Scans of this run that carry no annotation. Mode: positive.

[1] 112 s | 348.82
253.7515 198 / 258.1143 99 / 259.0934 107 / 270.7484 117 / 287.8413 151 / 288.7274 107 / 291.0901 103 / 298.2416 102 / 312.0580 105 / 316.3110 206 / 317.1854 110 / 319.2758 143 / 322.2747 97 / 328.6663 151 / 330.1143 999 / 331.0779 255 / 332.1970 120 / 333.2760 140 / 334.2430 102 / 334.8533 119 / 339.1533 206 / 345.3117 221

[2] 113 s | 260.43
112.0329 999 / 113.0631 783 / 172.1260 75 / 189.0468 47 / 190.1891 100 / 200.0124 50 / 201.0384 137 / 242.1454 237

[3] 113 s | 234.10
88.0270 134 / 98.9389 53 / 102.0920 77 / 104.9612 309 / 136.0709 396 / 146.1436 69 / 150.0820 68 / 172.0054 907 / 173.9740 324 / 183.9896 55 / 188.1113 999 / 189.0361 110 / 190.1294 302 / 196.0687 77 / 202.0811 228 / 203.9677 73 / 206.0043 183 / 210.8257 294 / 216.0833 742 / 219.2118 234 / 219.9532 308 / 225.8250 129

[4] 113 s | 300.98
117.0720 137 / 205.2508 83 / 207.1237 99 / 220.1548 94 / 221.0792 89 / 223.0744 144 / 240.7603 191 / 252.8679 374 / 254.9560 193 / 255.9391 225 / 257.1303 209 / 258.3238 142 / 269.1230 363 / 277.0002 183 / 277.9243 223 / 280.8365 144 / 282.2805 165 / 283.0517 999 / 286.1462 202 / 286.8257 376 / 292.0123 82 / 298.2490 100

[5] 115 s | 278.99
191.0056 150 / 202.9143 112 / 204.8088 109 / 220.7814 317 / 222.8871 91 / 233.2603 166 / 235.1873 104 / 243.2609 117 / 247.0219 510 / 249.0098 222 / 250.1380 315 / 250.8239 999 / 252.1714 100 / 255.8333 553 / 258.7697 114 / 260.2372 153 / 261.1048 762 / 263.9160 226 / 264.8767 394 / 267.8017 140 / 269.7620 102 / 270.8483 237

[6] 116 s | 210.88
73.0706 67 / 81.0216 177 / 95.0947 67 / 105.1227 86 / 134.9335 120 / 140.0433 58 / 151.0186 73 / 155.0278 290 / 164.1782 61 / 166.1598 100 / 167.2050 58 / 169.0909 128 / 173.0278 171 / 174.1298 66 / 178.9777 115 / 187.8716 80 / 190.8435 194 / 192.9827 999 / 194.1033 169 / 196.9638 195 / 199.8658 149 / 200.8798 424

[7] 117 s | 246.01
186.1136 41 / 199.0574 58 / 200.2218 122 / 214.1336 147 / 228.0639 84 / 230.0564 49 / 231.2064 272 / 231.8142 999 / 239.2481 83 / 239.8775 82

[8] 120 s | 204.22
144.1120 41 / 149.9579 151 / 158.0220 265 / 176.0428 123 / 178.0408 67 / 180.8622 102 / 186.1284 110 / 198.7742 999 / 199.7902 78

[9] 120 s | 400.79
158.1748 42 / 245.0121 268 / 247.7265 64 / 274.8279 65 / 288.0165 40 / 322.2430 59 / 325.0194 55 / 334.7343 192 / 340.9853 41 / 346.2670 59 / 350.6756 52 / 354.9196 57 / 364.4460 265 / 365.0692 999 / 368.2722 90 / 369.2058 83 / 382.1863 295 / 383.2593 106 / 390.4794 48 / 393.8353 43

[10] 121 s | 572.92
364.9838 163 / 407.0091 164 / 472.5334 113 / 512.4291 226 / 513.3450 144 / 517.9327 122 / 523.1494 121 / 526.7585 999 / 528.4407 107 / 530.6182 117 / 536.5458 118 / 541.1370 175 / 543.7864 214 / 548.4568 150 / 549.2507 266 / 549.8669 281 / 553.8588 178 / 554.6084 241 / 555.3456 95 / 559.9958 133 / 567.0219 166 / 571.4053 133

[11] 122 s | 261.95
188.1000 51 / 202.0350 93 / 203.0430 48 / 205.1351 40 / 211.8490 75 / 213.2272 86 / 213.8965 118 / 216.0384 119 / 219.2799 50 / 223.9706 54 / 225.9537 77 / 229.1557 78 / 229.8607 423 / 231.1301 325 / 231.8021 265 / 234.1848 52 / 238.7323 231 / 243.1279 256 / 243.8866 999 / 247.2125 45 / 247.8238 97

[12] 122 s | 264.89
144.9821 112 / 184.0465 451 / 188.9987 79 / 190.9984 62 / 204.1712 74 / 204.9789 133 / 219.2202 98 / 226.1428 114 / 231.9285 312 / 233.0213 366 / 234.0945 119 / 234.8947 183 / 235.9132 141 / 236.9176 510 / 240.9663 337 / 242.7564 78 / 246.0992 603 / 247.1518 636 / 255.7703 999 / 256.7324 75 / 259.2399 102 / 260.9888 57

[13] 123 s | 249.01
129.0432 46 / 143.1129 65 / 146.8887 134 / 158.9845 108 / 160.8301 128 / 175.0494 49 / 177.1687 98 / 184.8248 45 / 188.9416 999 / 189.9992 53 / 190.7769 158 / 193.0511 48 / 202.2012 41 / 203.0166 165 / 212.8697 100 / 217.1573 43 / 218.9481 396 / 220.8293 109 / 230.9566 578 / 234.2076 104 / 235.0077 100 / 240.0143 57

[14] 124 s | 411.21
245.0102 290 / 334.7478 127 / 364.8701 999 / 387.8212 55

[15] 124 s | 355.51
265.2586 245 / 273.9496 205 / 285.0842 192 / 294.6968 148 / 311.2792 149 / 316.9103 161 / 317.8775 110 / 318.7744 209 / 320.1787 130 / 323.1709 300 / 324.6546 239 / 326.3052 326 / 327.0298 169 / 329.6962 99 / 331.7100 999 / 337.1811 405 / 338.1476 119 / 340.2772 120 / 341.0137 119 / 346.2356 244 / 349.3527 392 / 352.3038 128

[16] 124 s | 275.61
135.9836 83 / 143.0528 243 / 158.1499 999 / 196.9872 131 / 199.7656 114 / 201.1245 134 / 216.0673 89 / 216.8431 98 / 229.2713 416 / 232.2739 134 / 236.9350 85 / 239.9906 124 / 242.9070 727 / 245.2485 112 / 247.7634 297 / 249.8018 88 / 251.7461 628 / 257.1277 749 / 258.2061 265 / 261.1625 214 / 264.7706 115 / 267.8480 96

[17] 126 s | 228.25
95.9088 56 / 142.0028 999 / 168.1358 62 / 190.0906 283 / 195.9737 65 / 200.0489 51 / 204.9104 75 / 209.8787 173 / 212.9805 60 / 213.8498 144 / 222.0548 77 / 222.8461 236 / 225.8824 49

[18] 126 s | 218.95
83.9524 41 / 101.9600 40 / 124.9436 999 / 146.9170 153 / 155.0950 71 / 158.8276 167 / 160.1572 51 / 172.8952 199 / 195.1722 66 / 195.8196 374 / 201.1250 146 / 203.0083 64 / 204.1247 53 / 208.7705 47

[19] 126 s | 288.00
103.0341 130 / 111.9339 108 / 131.0373 148 / 143.9335 87 / 156.9721 106 / 158.0923 156 / 168.0021 87 / 176.9616 88 / 194.1005 241 / 208.1776 239 / 221.7758 86 / 228.2198 404 / 238.0217 151 / 241.8265 370 / 255.0421 94 / 256.0574 999 / 264.7759 386 / 266.3119 111 / 269.1853 296 / 270.2417 979 / 281.9886 152 / 282.8789 299

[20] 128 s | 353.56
191.9561 213 / 256.1938 196 / 265.0367 131 / 272.1056 224 / 292.8376 224 / 294.2294 93 / 307.2953 106 / 321.1174 108 / 324.8589 133 / 325.7996 240 / 327.8455 160 / 329.0132 353 / 329.6929 999 / 330.8610 426 / 334.0145 117 / 335.1481 382 / 336.2773 356 / 338.0955 212 / 338.8176 136 / 346.2729 165 / 347.0933 452 / 347.9404 419

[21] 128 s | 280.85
151.0148 134 / 152.1180 128 / 187.8772 274 / 202.9618 139 / 205.0485 159 / 230.0627 133 / 235.1588 114 / 238.1225 159 / 248.1436 952 / 249.1311 999 / 252.2583 232 / 253.0453 336 / 262.2446 625 / 263.0255 812 / 264.2063 160 / 265.7626 270 / 266.7573 228 / 269.0062 200 / 270.2147 152 / 270.8508 122 / 272.7302 137 / 275.1368 269

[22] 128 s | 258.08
204.2011 82 / 221.2472 145 / 221.9994 294 / 226.1225 85 / 229.8448 131 / 233.9070 281 / 234.8083 999 / 239.7661 325 / 243.9245 42 / 251.7145 43

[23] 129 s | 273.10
111.9726 179 / 115.1190 51 / 192.1068 81 / 194.9387 56 / 213.0589 380 / 214.0870 179 / 214.8551 55 / 217.0208 65 / 227.1279 999 / 227.9479 97 / 229.1009 101 / 232.9798 49 / 236.7514 92 / 238.2060 343 / 241.1209 533 / 242.9736 60 / 243.8698 56 / 245.0382 214 / 248.8736 331 / 255.0029 359 / 256.0311 113 / 264.2857 76

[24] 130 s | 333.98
175.2266 42 / 273.1981 154 / 274.1940 133 / 275.9891 77 / 297.8337 46 / 301.8184 92 / 309.7873 146 / 310.7493 999 / 315.3459 80 / 316.1658 251

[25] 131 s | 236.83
144.1302 245 / 162.1925 140 / 166.1112 302 / 182.0963 73 / 191.0694 179 / 195.7926 122 / 204.2010 77 / 205.0556 93 / 207.9865 54 / 208.9713 103 / 213.8279 999 / 217.2418 74 / 218.2363 243 / 219.1186 248 / 220.7986 68 / 222.2628 101 / 222.9316 232 / 224.2352 54 / 226.8411 156 / 228.1431 90 / 229.9455 104 / 234.7625 65

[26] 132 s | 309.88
231.7828 57 / 233.2778 49 / 233.9800 71 / 247.7988 106 / 249.0109 151 / 249.7399 999 / 263.8784 54 / 266.2444 41 / 267.1707 61 / 277.1259 180 / 278.1763 386 / 286.8488 66 / 288.7122 41 / 289.7495 90 / 291.3367 57 / 292.0456 150 / 294.9568 80 / 300.9810 43

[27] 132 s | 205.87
104.9535 129 / 109.9298 174 / 112.1353 81 / 121.0216 158 / 123.9382 83 / 129.9442 246 / 135.1356 184 / 135.9332 92 / 146.0579 263 / 149.1978 162 / 160.1523 269 / 163.1163 120 / 163.9345 347 / 164.8619 185 / 175.1922 111 / 178.0282 688 / 180.9818 386 / 182.8730 999 / 188.0386 229 / 195.2089 437 / 195.8325 784 / 201.8545 284

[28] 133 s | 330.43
237.0740 945 / 249.9197 253 / 267.1668 171 / 269.8350 330 / 270.9216 327 / 274.7101 157 / 286.2228 361 / 292.2138 430 / 294.0901 463 / 298.0915 808 / 301.7322 572 / 305.7513 264 / 306.8970 999 / 307.9661 547 / 309.0789 336 / 310.1071 231 / 312.1304 679 / 313.0755 395 / 315.0571 201 / 315.8132 952 / 320.9302 748 / 321.8094 231

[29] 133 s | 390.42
367.7352 999 / 383.9659 172 / 385.0128 350

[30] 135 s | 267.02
136.9410 110 / 176.9481 129 / 189.1961 98 / 193.0754 92 / 196.9228 123 / 206.8597 120 / 210.1572 84 / 211.1064 172 / 217.0905 291 / 220.9273 76 / 223.1606 201 / 224.2515 88 / 235.1357 665 / 239.0421 234 / 243.1017 379 / 243.8570 999 / 246.8825 216 / 248.9328 503 / 249.9722 79 / 253.0698 128 / 256.1261 129 / 257.2110 198

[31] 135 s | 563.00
305.0244 74 / 347.0324 67 / 365.0386 999 / 406.4244 109 / 407.0482 341 / 431.2324 57 / 447.4201 49 / 455.2320 61 / 457.1794 52 / 472.6752 62 / 491.0245 50 / 505.9993 77 / 525.2025 48 / 526.8602 825 / 533.3433 57 / 539.1439 172 / 539.8511 72 / 543.1906 101 / 544.3787 160 / 545.1644 105 / 556.4939 67 / 560.4370 51

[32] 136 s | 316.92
222.9463 42 / 240.8406 45 / 293.7075 999 / 299.0680 56 / 309.9691 112 / 310.9959 546

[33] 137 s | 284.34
111.9486 43 / 133.9824 76 / 207.7780 153 / 219.9023 46 / 222.7985 42 / 223.9366 80 / 225.0462 78 / 237.8889 52 / 252.0243 214 / 260.7374 999 / 261.7507 65 / 266.0650 833 / 267.0266 53 / 269.8948 152

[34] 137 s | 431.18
257.1838 116 / 285.1763 128 / 342.1450 234 / 362.4263 296 / 367.2016 214 / 380.2266 212 / 384.8780 214 / 385.8826 152 / 387.2499 114 / 395.2031 266 / 407.1887 318 / 407.7918 999 / 408.9200 259 / 410.0791 192 / 410.8868 205 / 412.4312 550 / 413.2827 363 / 414.3946 172 / 416.0201 131 / 420.2057 120 / 422.1197 361 / 423.1721 133

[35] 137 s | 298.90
205.0854 288 / 212.0549 69 / 221.1002 223 / 222.0981 195 / 222.8504 999 / 235.0579 73 / 237.9196 138 / 252.2076 114 / 253.1544 116 / 262.7275 238 / 265.8784 98 / 267.1832 285 / 270.8461 240 / 275.7599 529 / 278.2994 108 / 279.1101 203 / 281.1277 639 / 286.7257 146 / 288.9744 168 / 289.8458 104 / 292.8770 157 / 295.9187 75

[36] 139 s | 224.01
188.0297 999 / 206.0215 55

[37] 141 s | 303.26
196.1977 41 / 200.0883 70 / 222.9956 80 / 225.0882 73 / 226.9287 57 / 235.1661 43 / 239.1875 52 / 244.1128 999 / 245.2310 50 / 256.9826 107 / 264.0394 311 / 267.1075 93 / 271.2086 65 / 274.7886 70 / 275.8016 77 / 279.7820 119 / 285.0697 365 / 288.0989 116 / 288.8236 61

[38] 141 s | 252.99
155.1768 43 / 166.9626 83 / 179.1868 73 / 190.9498 42 / 193.1867 169 / 207.1798 295 / 217.1149 127 / 221.0654 148 / 225.0182 425 / 225.9479 46 / 229.1252 86 / 229.9396 73 / 234.2687 69 / 234.9308 999 / 238.9394 151 / 248.2642 110 / 250.1023 69

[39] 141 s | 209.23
131.0804 301 / 132.1022 494 / 137.9707 101 / 139.0292 445 / 149.0404 329 / 150.0170 267 / 153.0839 122 / 163.0657 106 / 167.0838 415 / 168.9310 113 / 172.9740 116 / 176.9969 128 / 181.1779 352 / 184.8964 211 / 185.8195 294 / 190.9241 999 / 191.8818 273 / 192.7851 119 / 195.9807 191 / 199.9711 391 / 200.8857 126 / 204.8369 395

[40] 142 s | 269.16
159.0017 122 / 188.8497 112 / 192.8471 75 / 195.1333 85 / 205.1273 248 / 208.7911 195 / 209.7809 290 / 211.1189 146 / 214.9008 76 / 232.9721 228 / 237.1365 421 / 239.2520 87 / 241.1755 333 / 245.1891 171 / 245.8597 999 / 247.7968 103 / 251.2701 691 / 254.1026 96 / 254.8039 487 / 259.8844 181 / 262.0539 128 / 265.7995 77

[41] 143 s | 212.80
96.9164 261 / 107.1027 145 / 151.0402 176 / 153.0302 177 / 157.1658 233 / 158.9370 239 / 166.0386 128 / 170.0071 256 / 170.9353 534 / 174.0561 141 / 181.0377 178 / 182.0748 118 / 185.0174 500 / 186.8187 127 / 188.8379 149 / 189.7795 163 / 194.1405 262 / 195.0133 268 / 196.9073 200 / 200.9526 266 / 202.7937 999 / 203.8288 131

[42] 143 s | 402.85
245.0512 316 / 247.1186 175 / 256.8794 113 / 276.0973 84 / 304.7308 200 / 305.7581 91 / 306.8506 142 / 318.9517 89 / 334.6662 238 / 336.6804 116 / 342.7492 74 / 361.1771 110 / 364.8789 999 / 365.8786 219 / 366.9331 915 / 370.1665 119 / 371.0776 121 / 382.9114 123 / 384.2242 344 / 392.2638 75 / 393.9883 66 / 397.4462 74

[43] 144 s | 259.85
111.9784 999 / 113.0309 87 / 129.0797 52 / 130.1630 57 / 181.8151 54 / 189.0211 96 / 200.0691 91 / 201.2127 45 / 221.1770 60 / 224.2132 44 / 228.1321 75 / 231.7688 63 / 241.2275 140 / 242.1394 98 / 244.1294 97

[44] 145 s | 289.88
103.0737 84 / 130.0905 73 / 131.0822 99 / 144.0480 430 / 186.1300 153 / 208.1151 176 / 221.0821 62 / 229.9964 745 / 231.2608 114 / 242.9628 60 / 257.0609 60 / 258.1347 62 / 266.3121 54 / 266.9697 81 / 269.7545 58 / 271.1777 149 / 272.1700 200 / 274.0470 999 / 275.1628 115 / 281.2032 75 / 282.8806 60 / 284.3076 128

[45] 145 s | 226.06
117.0169 244 / 148.0248 87 / 165.9067 190 / 167.1012 43 / 180.1051 63 / 188.1385 731 / 190.0703 829 / 194.0858 121 / 197.9760 132 / 199.0314 49 / 202.8128 143 / 208.1058 177 / 211.9691 80 / 213.9087 161 / 220.1104 184 / 220.7744 999 / 221.9440 61

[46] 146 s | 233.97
104.9299 639 / 109.9290 69 / 136.0363 171 / 144.1203 81 / 155.8969 67 / 157.9248 227 / 171.9259 142 / 174.0896 342 / 177.1411 68 / 178.0901 110 / 188.1380 567 / 202.1758 98 / 206.2523 172 / 210.9903 137 / 212.2161 165 / 216.2264 999 / 217.7893 285 / 219.1221 323 / 220.2290 65 / 221.8908 141 / 225.1347 611 / 228.7594 193

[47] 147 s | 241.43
114.1141 124 / 127.9993 136 / 143.1450 68 / 156.8728 72 / 164.8982 72 / 183.1868 68 / 194.9592 81 / 198.1750 68 / 198.9112 167 / 205.0122 154 / 213.0046 182 / 214.8561 80 / 215.9142 86 / 216.9777 67 / 217.8403 142 / 219.0001 120 / 220.9932 68 / 223.1560 999 / 224.0255 101 / 228.0176 116 / 229.8666 155 / 232.9466 125

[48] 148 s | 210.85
79.1018 134 / 80.9280 277 / 109.0370 112 / 125.0316 155 / 130.8922 89 / 141.1665 94 / 149.0327 80 / 151.0538 229 / 155.0242 999 / 163.8182 138 / 165.1672 177 / 169.1775 98 / 178.0665 80 / 178.9888 125 / 183.0727 810 / 187.2166 134 / 193.0457 964 / 197.0776 161 / 202.8009 145 / 203.8951 120 / 204.7864 298 / 205.7745 276

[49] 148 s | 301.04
158.0061 999 / 175.0310 107 / 206.9295 107 / 215.1092 79 / 222.8777 166 / 224.7605 268 / 251.8714 74 / 254.9967 185 / 265.1229 140 / 269.1320 200 / 272.8470 233 / 274.7549 87 / 276.1616 103 / 276.9374 139 / 277.7192 405 / 279.2184 134 / 282.9851 485 / 290.3636 112 / 292.1016 340 / 295.0369 129 / 295.7177 71 / 297.2647 131

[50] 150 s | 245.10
158.0370 92 / 184.7992 50 / 199.1557 999 / 214.9543 54 / 217.0165 64 / 221.7421 791 / 227.1132 43 / 229.8712 57

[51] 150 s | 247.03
200.2099 41 / 223.7767 999 / 229.2023 46 / 240.9052 157

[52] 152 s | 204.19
158.0931 83 / 176.0481 343 / 180.8864 46 / 193.7762 999 / 198.7888 331

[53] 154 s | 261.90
105.0184 69 / 113.1229 122 / 122.0579 96 / 145.9475 65 / 173.0677 82 / 178.1798 72 / 187.8988 70 / 202.1419 442 / 203.0352 127 / 203.9313 298 / 211.9505 89 / 216.2017 277 / 217.0703 121 / 217.7980 116 / 230.1851 277 / 233.1193 120 / 233.9979 77 / 238.8030 273 / 244.1542 999 / 246.1928 133 / 253.2706 119 / 259.1125 154

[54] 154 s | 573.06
365.1619 404 / 406.8348 239 / 490.7581 45 / 510.7603 58 / 512.4832 77 / 514.2322 42 / 519.4823 54 / 522.2318 64 / 526.1975 245 / 526.8970 999 / 535.5586 49 / 536.9922 110 / 540.8563 44 / 541.6296 57 / 543.4988 66 / 548.8215 52 / 549.5897 56 / 554.8854 231 / 561.2344 47 / 563.6096 83 / 570.8929 58

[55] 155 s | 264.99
84.0598 111 / 127.0321 102 / 148.8938 93 / 184.1621 413 / 189.0456 117 / 191.1447 168 / 191.9346 92 / 192.8031 98 / 209.0061 112 / 219.2746 90 / 226.1071 94 / 233.0343 421 / 234.2743 182 / 235.0029 230 / 236.8847 594 / 241.2524 529 / 241.9492 999 / 247.2375 268 / 250.0424 117 / 254.2598 192 / 256.1505 816 / 259.2578 144

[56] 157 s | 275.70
116.0758 521 / 205.9909 184 / 211.1705 165 / 214.9672 635 / 216.0647 130 / 228.9981 537 / 230.1577 400 / 231.8333 319 / 233.9713 140 / 234.7623 259 / 243.0049 327 / 244.0685 432 / 244.9926 141 / 247.7228 430 / 252.8074 186 / 255.7612 140 / 257.2639 999 / 258.1927 463 / 265.9224 126 / 268.2344 187 / 269.2340 157 / 272.8137 144

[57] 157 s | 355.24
258.0049 53 / 265.0439 127 / 272.9812 92 / 273.7689 461 / 278.8786 54 / 284.8018 78 / 294.1079 87 / 294.7839 154 / 304.2510 73 / 311.2795 51 / 318.3734 107 / 319.1245 61 / 323.0240 120 / 324.3416 76 / 331.7750 999 / 336.9054 191 / 339.3318 53 / 341.1703 115 / 343.3448 75 / 346.7804 149 / 347.6525 65 / 348.7386 128

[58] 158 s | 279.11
149.0309 355 / 200.9518 67 / 202.9787 173 / 204.2553 97 / 204.8633 999 / 206.2383 94 / 216.8282 132 / 222.8579 115 / 233.1515 150 / 239.9068 93 / 242.9849 138 / 247.0744 372 / 254.9271 138 / 255.7144 578 / 260.9735 568 / 262.2610 77 / 262.9785 97 / 263.9614 186 / 264.9575 115 / 269.9896 196 / 273.1419 77 / 273.8094 65

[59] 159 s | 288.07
102.9937 803 / 130.9604 852 / 158.2009 173 / 174.8026 273 / 194.0278 899 / 195.0746 286 / 208.2423 573 / 209.2458 179 / 228.2556 922 / 228.9995 599 / 241.9613 176 / 244.2577 251 / 245.2569 192 / 246.2296 208 / 252.0174 532 / 256.0392 597 / 259.7830 413 / 270.1777 999 / 271.3007 377 / 276.1202 181 / 278.9425 237 / 282.1995 479

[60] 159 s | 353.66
235.9272 198 / 259.2180 185 / 264.1300 212 / 272.1171 377 / 273.0864 379 / 291.7239 195 / 292.7151 479 / 293.6808 258 / 299.1935 126 / 304.2470 151 / 306.9034 197 / 325.7947 261 / 329.7170 999 / 330.6846 866 / 334.2604 204 / 335.0667 296 / 336.1224 299 / 339.3161 190 / 344.7997 124 / 346.4247 207 / 347.1822 275 / 348.1607 535

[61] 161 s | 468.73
445.1409 265 / 445.8419 999 / 460.2526 46 / 461.2213 73 / 462.0806 122 / 463.0074 98

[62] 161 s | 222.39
124.0139 169 / 128.0314 83 / 131.0585 46 / 136.1189 54 / 148.1152 186 / 150.1013 101 / 158.0733 43 / 162.0638 81 / 163.0494 50 / 176.0264 162 / 189.9808 286 / 193.9128 295 / 194.8036 87 / 196.8540 84 / 198.8248 999 / 202.9300 65 / 204.0415 889 / 204.9390 148 / 211.2179 65 / 211.9212 76 / 212.9150 283 / 215.8556 400

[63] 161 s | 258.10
105.1104 220 / 109.8804 265 / 144.1333 210 / 182.8352 191 / 188.1499 448 / 191.1114 373 / 194.2300 310 / 196.1485 250 / 198.0913 321 / 199.1418 569 / 199.8004 344 / 215.8768 535 / 221.7646 924 / 226.2456 833 / 238.0508 459 / 239.1983 818 / 240.1795 999 / 242.9160 223 / 243.8651 431 / 245.7858 294 / 249.9311 562 / 252.1687 361

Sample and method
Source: Hyalidium penicilliforme
MS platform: LTQ Advantage Max spectrometer
Method: LTQ Advantage Max
Title: Cyanobacteria, Hyalidium penicilliforme
Repository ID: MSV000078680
